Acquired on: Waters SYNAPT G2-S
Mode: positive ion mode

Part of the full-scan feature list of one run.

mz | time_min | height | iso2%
415.282 | 9.06 | 5.8e2 | -
343.074 | 9.06 | 5.7e2 | -
506.316 | 9.06 | 4.7e2 | -
438.380 | 9.07 | 1.1e3 | -
437.287 | 9.07 | 8.4e2 | -
453.260 | 9.07 | 3.8e2 | -
788.603 | 9.09 | 9.0e2 | -
311.126 | 9.09 | 9.0e2 | -
457.291 | 9.09 | 5.2e2 | -
792.590 | 9.11 | 2.9e3 | -
458.472 | 9.11 | 1.3e3 | -
732.511 | 9.11 | 6.0e2 | -
909.700 | 9.11 | 5.7e2 | -
793.580 | 9.11 | 5.6e2 | -
583.404 | 9.11 | 4.6e2 | -
794.597 | 9.11 | 4.4e2 | -
325.213 | 9.11 | 4.3e2 | -
149.024 | 9.11 | 3.9e2 | -
376.318 | 9.12 | 6.1e2 | -
484.253 | 9.12 | 5.6e2 | -
327.255 | 9.12 | 4.9e2 | -
952.725 | 9.12 | 4.6e2 | -
776.543 | 9.12 | 4.5e2 | -
236.167 | 9.12 | 4.4e2 | -
815.571 | 9.12 | 4.1e2 | -
839.289 | 9.12 | 4.0e2 | -
818.608 | 9.12 | 4.0e2 | -
251.047 | 9.12 | 3.7e2 | -
401.238 | 9.14 | 8.5e2 | -
451.300 | 9.14 | 6.7e2 | -
539.379 | 9.14 | 4.8e2 | -
311.295 | 9.14 | 4.0e2 | -
864.675 | 9.17 | 1.6e3 | 21
793.594 | 9.17 | 1.5e3 | -
565.390 | 9.17 | 5.6e2 | -
575.244 | 9.17 | 4.6e2 | -
337.105 | 9.17 | 4.3e2 | -
422.349 | 9.17 | 4.0e2 | -
457.273 | 9.17 | 4.0e2 | -
689.476 | 9.17 | 3.7e2 | -
414.269 | 9.17 | 3.7e2 | -
325.271 | 9.19 | 3.0e3 | -
600.430 | 9.19 | 1.6e3 | -
908.701 | 9.19 | 1.2e3 | -
838.663 | 9.19 | 6.4e2 | -
341.244 | 9.19 | 4.8e2 | -
788.570 | 9.20 | 1.2e3 | -
355.071 | 9.20 | 6.3e2 | -
821.646 | 9.20 | 5.6e2 | -
301.074 | 9.20 | 5.1e2 | -
575.104 | 9.20 | 4.4e2 | -
876.626 | 9.20 | 4.4e2 | -
291.141 | 9.20 | 4.1e2 | -
744.545 | 9.22 | 1.9e3 | -
279.093 | 9.22 | 1.7e3 | -
804.606 | 9.22 | 1.4e3 | -
788.575 | 9.22 | 1.4e3 | -
794.634 | 9.22 | 8.7e2 | -
832.600 | 9.22 | 8.5e2 | -
903.635 | 9.22 | 3.8e2 | -
455.276 | 9.22 | 3.6e2 | -
716.550 | 9.24 | 3.4e3 | -
700.519 | 9.24 | 2.0e3 | -
381.276 | 9.24 | 1.8e3 | -
601.433 | 9.24 | 6.1e2 | -
733.514 | 9.24 | 4.3e2 | -
512.411 | 9.24 | 4.2e2 | -
429.240 | 9.24 | 3.7e2 | -
397.249 | 9.24 | 3.7e2 | -
672.524 | 9.26 | 4.9e3 | -
656.494 | 9.26 | 2.5e3 | -
283.263 | 9.26 | 1.7e3 | -
846.651 | 9.26 | 1.6e3 | -
529.371 | 9.26 | 1.1e3 | -
701.519 | 9.26 | 8.4e2 | -
545.344 | 9.26 | 7.6e2 | -
946.666 | 9.26 | 6.6e2 | -
677.421 | 9.26 | 5.1e2 | -
507.389 | 9.26 | 4.3e2 | -
885.606 | 9.26 | 3.9e2 | -
628.499 | 9.27 | 5.5e3 | -
858.613 | 9.27 | 2.7e3 | -
612.468 | 9.27 | 1.6e3 | -
902.641 | 9.27 | 1.3e3 | -
589.371 | 9.27 | 1.0e3 | -
551.417 | 9.27 | 9.8e2 | -
573.397 | 9.27 | 8.5e2 | -
568.440 | 9.27 | 7.5e2 | -
633.392 | 9.27 | 5.6e2 | -
522.383 | 9.27 | 5.1e2 | -
617.421 | 9.27 | 4.4e2 | -
649.426 | 9.27 | 4.3e2 | -
841.582 | 9.27 | 3.7e2 | -
280.097 | 9.27 | 3.6e2 | -
770.561 | 9.29 | 6.8e3 | 9
584.473 | 9.29 | 5.6e3 | -
540.446 | 9.29 | 5.1e3 | -
814.587 | 9.29 | 4.2e3 | 17
425.410 | 9.29 | 1.6e3 | -
250.178 | 9.29 | 1.0e3 | -
371.126 | 9.29 | 7.4e2 | -
266.172 | 9.29 | 7.2e2 | -
776.535 | 9.29 | 6.5e2 | -
835.515 | 9.29 | 6.3e2 | -
362.304 | 9.29 | 5.3e2 | -
753.536 | 9.29 | 4.3e2 | -
795.636 | 9.29 | 4.2e2 | -
726.535 | 9.31 | 7.9e3 | 10
682.509 | 9.31 | 7.6e3 | 11
496.420 | 9.31 | 7.1e3 | -
435.367 | 9.31 | 3.5e3 | -
479.393 | 9.31 | 1.7e3 | -
511.360 | 9.31 | 1.5e3 | -
747.465 | 9.31 | 1.3e3 | -
791.490 | 9.31 | 7.8e2 | -
709.510 | 9.31 | 7.4e2 | -
527.332 | 9.31 | 5.3e2 | -
177.112 | 9.31 | 4.3e2 | -
215.127 | 9.31 | 4.1e2 | -
507.323 | 9.31 | 3.7e2 | -
469.327 | 9.31 | 3.6e2 | -
368.425 | 9.32 | 6.9e3 | -
638.483 | 9.32 | 6.4e3 | 11
309.279 | 9.32 | 5.0e3 | -
555.386 | 9.32 | 3.5e3 | -
599.413 | 9.32 | 3.1e3 | -
452.394 | 9.32 | 3.0e3 | -
594.456 | 9.32 | 2.9e3 | -
325.271 | 9.32 | 2.8e3 | -
369.296 | 9.32 | 2.8e3 | -
615.386 | 9.32 | 2.7e3 | 14
659.411 | 9.32 | 2.5e3 | 15
571.361 | 9.32 | 2.0e3 | -
703.439 | 9.32 | 1.9e3 | -
151.097 | 9.32 | 1.8e3 | -
385.271 | 9.32 | 1.7e3 | -
621.454 | 9.32 | 1.6e3 | -
820.650 | 9.32 | 1.6e3 | -
133.086 | 9.32 | 9.3e2 | -
533.406 | 9.32 | 7.9e2 | -
550.426 | 9.32 | 7.6e2 | -
709.504 | 9.32 | 6.0e2 | -
355.152 | 9.32 | 5.9e2 | -
731.491 | 9.32 | 4.9e2 | -
577.431 | 9.34 | 2.4e3 | -
621.457 | 9.34 | 2.0e3 | -
643.439 | 9.34 | 2.0e3 | -
665.483 | 9.34 | 1.4e3 | -
687.463 | 9.34 | 1.1e3 | -
489.209 | 9.34 | 7.9e2 | -
533.400 | 9.34 | 6.0e2 | -
473.306 | 9.34 | 5.1e2 | -
228.203 | 9.34 | 4.8e2 | -
797.557 | 9.34 | 4.2e2 | -
621.361 | 9.34 | 3.8e2 | -
335.168 | 9.34 | 3.7e2 | -
750.611 | 9.36 | 5.6e2 | -
533.309 | 9.36 | 5.2e2 | -
821.655 | 9.38 | 7.7e2 | -
469.351 | 9.38 | 4.5e2 | -
509.344 | 9.38 | 3.9e2 | -
103.956 | 9.38 | 3.6e2 | -
776.622 | 9.39 | 1.3e3 | -
297.240 | 9.39 | 7.5e2 | -
732.514 | 9.39 | 5.5e2 | -
904.694 | 9.41 | 1.4e3 | -
415.154 | 9.41 | 7.5e2 | -
399.178 | 9.41 | 5.3e2 | -
747.558 | 9.41 | 3.8e2 | -
355.284 | 9.44 | 1.5e3 | -
357.239 | 9.44 | 1.1e3 | -
544.456 | 9.44 | 1.1e3 | -
327.252 | 9.44 | 1.1e3 | -
516.426 | 9.44 | 1.0e3 | -
395.205 | 9.44 | 1.0e3 | -
705.502 | 9.44 | 6.7e2 | -
665.422 | 9.44 | 5.9e2 | -
801.692 | 9.44 | 5.5e2 | -
810.751 | 9.44 | 5.2e2 | -
512.414 | 9.44 | 5.1e2 | -
796.733 | 9.44 | 5.0e2 | -
313.274 | 9.44 | 4.8e2 | -
719.534 | 9.44 | 4.6e2 | -
827.709 | 9.44 | 4.5e2 | -
677.509 | 9.44 | 4.4e2 | -
841.665 | 9.44 | 4.3e2 | -
815.656 | 9.44 | 4.2e2 | -
818.359 | 9.44 | 4.1e2 | -
733.540 | 9.44 | 4.1e2 | -
803.647 | 9.44 | 4.1e2 | -
228.205 | 9.44 | 3.9e2 | -
577.441 | 9.44 | 3.9e2 | -
457.270 | 9.44 | 3.7e2 | -
319.284 | 9.46 | 1.5e3 | -
459.179 | 9.46 | 9.9e2 | -
439.425 | 9.46 | 9.7e2 | -
414.430 | 9.46 | 5.7e2 | -
865.681 | 9.46 | 5.2e2 | -
341.266 | 9.47 | 7.8e2 | -
481.290 | 9.47 | 5.4e2 | -
777.624 | 9.47 | 5.3e2 | -
688.520 | 9.47 | 5.2e2 | -
794.638 | 9.47 | 5.0e2 | -
661.537 | 9.47 | 4.0e2 | -
844.687 | 9.47 | 3.8e2 | -
732.549 | 9.47 | 3.7e2 | -
283.263 | 9.49 | 1.8e3 | -
503.204 | 9.49 | 1.6e3 | -
521.381 | 9.49 | 1.4e3 | -
487.230 | 9.49 | 1.2e3 | -
429.317 | 9.49 | 7.6e2 | -
819.621 | 9.49 | 7.2e2 | -
445.293 | 9.49 | 7.0e2 | -
831.683 | 9.49 | 6.1e2 | -
523.357 | 9.49 | 6.0e2 | -
689.532 | 9.49 | 5.5e2 | -
519.177 | 9.49 | 5.1e2 | -
550.414 | 9.49 | 4.9e2 | -
373.120 | 9.49 | 4.7e2 | -
823.311 | 9.49 | 4.5e2 | -
635.285 | 9.49 | 4.4e2 | -
908.704 | 9.49 | 4.1e2 | -
665.496 | 9.49 | 3.8e2 | -
724.517 | 9.49 | 3.7e2 | -
829.727 | 9.49 | 3.6e2 | -
363.310 | 9.51 | 2.6e3 | -
556.441 | 9.51 | 2.2e3 | -
600.467 | 9.51 | 1.7e3 | -
547.230 | 9.51 | 1.3e3 | -
644.493 | 9.51 | 9.5e2 | -
531.257 | 9.51 | 8.7e2 | -
465.317 | 9.51 | 8.5e2 | -
401.266 | 9.51 | 6.4e2 | -
380.336 | 9.51 | 4.6e2 | -
730.566 | 9.53 | 1.7e3 | -
577.368 | 9.53 | 5.7e2 | -
473.345 | 9.53 | 5.4e2 | -
481.296 | 9.53 | 4.6e2 | -
173.078 | 9.53 | 4.2e2 | -
619.309 | 9.53 | 3.6e2 | -
512.415 | 9.54 | 4.1e3 | 8
468.389 | 9.54 | 2.7e3 | -
407.336 | 9.54 | 1.5e3 | -
424.363 | 9.54 | 1.2e3 | -
284.295 | 9.54 | 1.1e3 | -
451.362 | 9.54 | 1.1e3 | -
489.316 | 9.54 | 8.7e2 | -
687.550 | 9.54 | 8.6e2 | -
591.256 | 9.54 | 7.4e2 | -
575.283 | 9.54 | 6.8e2 | -
495.389 | 9.54 | 4.9e2 | -
350.254 | 9.54 | 4.8e2 | -
665.387 | 9.54 | 4.1e2 | -
811.586 | 9.54 | 4.0e2 | -
680.496 | 9.54 | 3.6e2 | -
598.488 | 9.56 | 3.1e3 | -
642.515 | 9.56 | 1.8e3 | -
339.158 | 9.56 | 1.0e3 | -
355.131 | 9.56 | 7.4e2 | -
483.179 | 9.56 | 5.9e2 | -
509.320 | 9.56 | 5.5e2 | -
371.105 | 9.56 | 5.0e2 | -
489.285 | 9.56 | 5.0e2 | -
831.672 | 9.56 | 4.9e2 | -
517.372 | 9.56 | 4.4e2 | -
379.193 | 9.56 | 3.6e2 | -
554.462 | 9.58 | 3.3e3 | -
962.732 | 9.58 | 8.1e2 | 23
795.604 | 9.58 | 5.8e2 | -
821.645 | 9.58 | 4.8e2 | -
738.570 | 9.58 | 4.7e2 | -
733.510 | 9.58 | 4.0e2 | -
703.490 | 9.58 | 3.7e2 | -
510.436 | 9.59 | 2.7e3 | -
449.383 | 9.59 | 1.5e3 | -
689.487 | 9.59 | 1.5e3 | -
385.234 | 9.59 | 8.1e2 | -
621.361 | 9.59 | 4.6e2 | -
490.382 | 9.59 | 3.8e2 | -
405.357 | 9.61 | 2.3e3 | -
466.409 | 9.61 | 1.3e3 | -
383.312 | 9.61 | 9.9e2 | -
339.288 | 9.61 | 5.6e2 | -
797.553 | 9.61 | 5.4e2 | 29
777.630 | 9.61 | 4.5e2 | -
820.660 | 9.61 | 4.2e2 | -
781.580 | 9.61 | 4.2e2 | -
645.463 | 9.63 | 2.2e3 | -
623.450 | 9.65 | 2.1e3 | -
843.688 | 9.65 | 4.2e2 | -
601.437 | 9.66 | 2.2e3 | -
579.426 | 9.66 | 2.1e3 | -
557.410 | 9.68 | 2.4e3 | -
392.313 | 9.68 | 1.0e3 | -
793.586 | 9.68 | 7.1e2 | -
714.587 | 9.68 | 5.1e2 | -
550.418 | 9.68 | 5.0e2 | -
738.561 | 9.68 | 4.5e2 | -
814.576 | 9.68 | 4.4e2 | -
565.385 | 9.71 | 1.3e3 | -
441.297 | 9.71 | 1.3e3 | -
423.323 | 9.71 | 1.1e3 | -
439.296 | 9.71 | 7.9e2 | -
815.655 | 9.71 | 5.3e2 | -
387.136 | 9.71 | 4.4e2 | -
848.762 | 9.71 | 4.1e2 | -
787.673 | 9.71 | 4.1e2 | -
335.123 | 9.71 | 3.9e2 | -
493.349 | 9.73 | 9.5e2 | -
291.142 | 9.73 | 3.7e2 | -
491.373 | 9.74 | 1.3e3 | -
732.510 | 9.74 | 8.2e2 | -
770.566 | 9.74 | 5.0e2 | -
839.135 | 9.74 | 4.0e2 | -
510.891 | 9.76 | 9.4e2 | -
489.209 | 9.76 | 8.1e2 | -
506.316 | 9.76 | 5.9e2 | -
469.356 | 9.76 | 5.7e2 | -
773.575 | 9.76 | 4.5e2 | -
821.652 | 9.76 | 3.8e2 | -
753.531 | 9.76 | 3.6e2 | -
688.484 | 9.78 | 1.5e3 | -
728.550 | 9.78 | 5.6e2 | -
1008.791 | 9.78 | 4.1e2 | -
519.403 | 9.79 | 7.6e2 | -
684.523 | 9.79 | 6.1e2 | -
693.455 | 9.79 | 5.2e2 | -
482.403 | 9.79 | 4.6e2 | -
772.576 | 9.79 | 3.7e2 | -
788.606 | 9.81 | 1.2e3 | -
614.483 | 9.81 | 4.7e2 | -
871.712 | 9.81 | 4.7e2 | -
658.509 | 9.81 | 3.8e2 | -
782.596 | 9.83 | 8.0e2 | -
526.429 | 9.83 | 7.3e2 | -
745.584 | 9.83 | 6.7e2 | -
593.344 | 9.83 | 6.4e2 | -
640.497 | 9.83 | 6.3e2 | -
453.441 | 9.83 | 6.0e2 | -
744.570 | 9.83 | 5.6e2 | -
732.595 | 9.83 | 4.2e2 | -
694.538 | 9.83 | 3.6e2 | -
700.557 | 9.85 | 2.4e3 | -
600.432 | 9.85 | 1.5e3 | -
505.182 | 9.85 | 5.9e2 | -
733.519 | 9.85 | 4.5e2 | -
215.126 | 9.85 | 4.0e2 | -
656.530 | 9.86 | 2.0e3 | -
356.352 | 9.86 | 5.6e2 | -
612.502 | 9.88 | 2.2e3 | -
645.458 | 9.88 | 5.8e2 | -
462.290 | 9.88 | 4.9e2 | -
420.344 | 9.88 | 4.0e2 | -
421.351 | 9.88 | 3.8e2 | -
479.335 | 9.88 | 3.7e2 | -
794.598 | 9.88 | 3.7e2 | -
199.181 | 9.88 | 3.6e2 | -
406.328 | 9.90 | 8.7e2 | -
522.596 | 9.90 | 5.8e2 | -
395.168 | 9.90 | 4.6e2 | -
524.452 | 9.91 | 2.1e3 | -
419.373 | 9.91 | 1.4e3 | -
507.366 | 9.91 | 6.3e2 | -
375.346 | 9.93 | 1.3e3 | -
514.534 | 9.93 | 7.1e2 | -
693.528 | 9.93 | 3.7e2 | -
803.541 | 9.95 | 7.0e3 | -
594.371 | 9.95 | 3.7e2 | -
409.270 | 9.98 | 5.7e3 | -
548.425 | 9.98 | 1.9e3 | -
149.024 | 9.98 | 1.9e3 | -
539.912 | 9.98 | 6.6e2 | -
495.352 | 9.98 | 6.1e2 | -
516.426 | 9.98 | 5.7e2 | -
797.743 | 9.98 | 5.7e2 | -
808.736 | 9.98 | 5.4e2 | -
836.762 | 9.98 | 4.1e2 | -
537.486 | 9.98 | 3.6e2 | -
698.593 | 9.99 | 3.8e2 | -
533.311 | 10.01 | 6.1e2 | -
839.283 | 10.01 | 4.3e2 | -
869.689 | 10.01 | 4.1e2 | -
733.514 | 10.01 | 4.0e2 | -
391.342 | 10.01 | 3.9e2 | -
845.697 | 10.03 | 9.3e2 | -
689.530 | 10.03 | 7.6e2 | -
843.681 | 10.03 | 6.4e2 | -
789.634 | 10.03 | 6.3e2 | -
689.492 | 10.03 | 5.7e2 | -
522.383 | 10.03 | 5.6e2 | -
539.377 | 10.03 | 5.6e2 | -
871.710 | 10.03 | 5.5e2 | -
803.649 | 10.03 | 5.1e2 | -
675.515 | 10.03 | 5.0e2 | -
703.548 | 10.03 | 4.9e2 | 63
691.488 | 10.03 | 4.8e2 | -
488.394 | 10.03 | 4.6e2 | -
776.614 | 10.03 | 4.6e2 | -
855.687 | 10.03 | 4.5e2 | -
663.456 | 10.03 | 4.4e2 | -
